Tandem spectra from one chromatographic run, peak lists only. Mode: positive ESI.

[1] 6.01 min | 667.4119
m/z 243.1629 intensidad 15, m/z 261.1733 intensidad 7, m/z 287.1890 intensidad 27, m/z 313.2043 intensidad 21, m/z 331.2152 intensidad 44, m/z 393.1617 intensidad 100, m/z 394.1649 intensidad 9, m/z 411.1722 intensidad 30, m/z 434.1881 intensidad 22, m/z 667.4128 intensidad 13

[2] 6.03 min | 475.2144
m/z 243.1628 intensidad 18, m/z 261.1732 intensidad 8, m/z 287.1888 intensidad 26, m/z 313.2040 intensidad 18, m/z 331.2151 intensidad 36, m/z 354.2310 intensidad 5, m/z 393.1615 intensidad 100, m/z 394.1647 intensidad 9, m/z 411.1720 intensidad 26, m/z 434.1880 intensidad 30

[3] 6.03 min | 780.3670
m/z 303.1611 intensidad 16, m/z 329.1770 intensidad 100, m/z 330.1796 intensidad 8, m/z 347.1879 intensidad 93, m/z 348.1917 intensidad 7, m/z 370.2035 intensidad 31, m/z 409.1339 intensidad 31, m/z 450.1599 intensidad 12, m/z 603.4280 intensidad 13, m/z 683.3845 intensidad 10

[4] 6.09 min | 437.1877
m/z 241.1474 intensidad 7, m/z 243.1629 intensidad 43, m/z 261.1734 intensidad 20, m/z 287.1890 intensidad 43, m/z 313.2043 intensidad 13, m/z 331.2152 intensidad 26, m/z 341.2661 intensidad 15, m/z 357.2331 intensidad 38, m/z 375.2414 intensidad 18, m/z 437.1879 intensidad 100

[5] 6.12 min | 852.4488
m/z 287.1889 intensidad 5, m/z 313.2043 intensidad 3, m/z 331.2152 intensidad 5, m/z 357.2312 intensidad 12, m/z 373.2028 intensidad 4, m/z 375.2425 intensidad 6, m/z 437.1881 intensidad 100, m/z 438.1910 intensidad 10, m/z 455.1996 intensidad 3, m/z 478.2144 intensidad 13

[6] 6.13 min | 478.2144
m/z 243.1629 intensidad 21, m/z 261.1734 intensidad 10, m/z 287.1889 intensidad 27, m/z 313.2041 intensidad 10, m/z 331.2152 intensidad 18, m/z 357.2310 intensidad 27, m/z 375.2417 intensidad 13, m/z 437.1879 intensidad 100, m/z 438.1910 intensidad 10, m/z 478.2143 intensidad 16

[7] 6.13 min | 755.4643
m/z 243.1628 intensidad 5, m/z 287.1889 intensidad 10, m/z 313.2042 intensidad 4, m/z 331.2152 intensidad 9, m/z 341.2661 intensidad 11, m/z 357.2311 intensidad 17, m/z 375.2418 intensidad 8, m/z 437.1879 intensidad 100, m/z 438.1910 intensidad 9, m/z 478.2141 intensidad 15

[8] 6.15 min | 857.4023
m/z 243.1631 intensidad 37, m/z 261.1736 intensidad 17, m/z 287.1890 intensidad 56, m/z 313.2045 intensidad 22, m/z 331.2153 intensidad 40, m/z 357.2313 intensidad 61, m/z 375.2421 intensidad 30, m/z 437.1880 intensidad 100, m/z 441.1819 intensidad 23, m/z 477.1802 intensidad 26

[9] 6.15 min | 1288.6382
m/z 205.0162 intensidad 6, m/z 303.1612 intensidad 6, m/z 329.1769 intensidad 10, m/z 347.1877 intensidad 8, m/z 373.2036 intensidad 100, m/z 374.2068 intensidad 12, m/z 375.2056 intensidad 6, m/z 377.2002 intensidad 8, m/z 453.1606 intensidad 9, m/z 457.1567 intensidad 7

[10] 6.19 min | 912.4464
m/z 179.0006 intensidad 2, m/z 205.0160 intensidad 2, m/z 249.0417 intensidad 3, m/z 329.1767 intensidad 2, m/z 373.2034 intensidad 13, m/z 416.2350 intensidad 2, m/z 417.2297 intensidad 100, m/z 418.2328 intensidad 9, m/z 497.1864 intensidad 24, m/z 498.1911 intensidad 3

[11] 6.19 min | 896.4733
m/z 296.2937 intensidad 10, m/z 313.2728 intensidad 11, m/z 357.2309 intensidad 8, m/z 401.2574 intensidad 18, m/z 417.2294 intensidad 29, m/z 418.2328 intensidad 10, m/z 437.1875 intensidad 14, m/z 453.2779 intensidad 7, m/z 481.2138 intensidad 100, m/z 482.2172 intensidad 10

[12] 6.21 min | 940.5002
m/z 287.1888 intensidad 4, m/z 313.2042 intensidad 3, m/z 331.2151 intensidad 5, m/z 357.2309 intensidad 6, m/z 375.2418 intensidad 3, m/z 401.2574 intensidad 17, m/z 419.2675 intensidad 2, m/z 481.2140 intensidad 100, m/z 482.2170 intensidad 11, m/z 522.2407 intensidad 2

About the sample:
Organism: Mus musculus
Mass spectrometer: Q Exactive
This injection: health: healthy; extract: methanol-water (4:1); material: serum; strain: C57BL/6N; treatment: control (no sleep deprivation); method: C18 reverse phase, positive mode, Q Exactive
Title: ONR Primary - plasma
Tags: sleep, GNPS, plasma, metabolomics
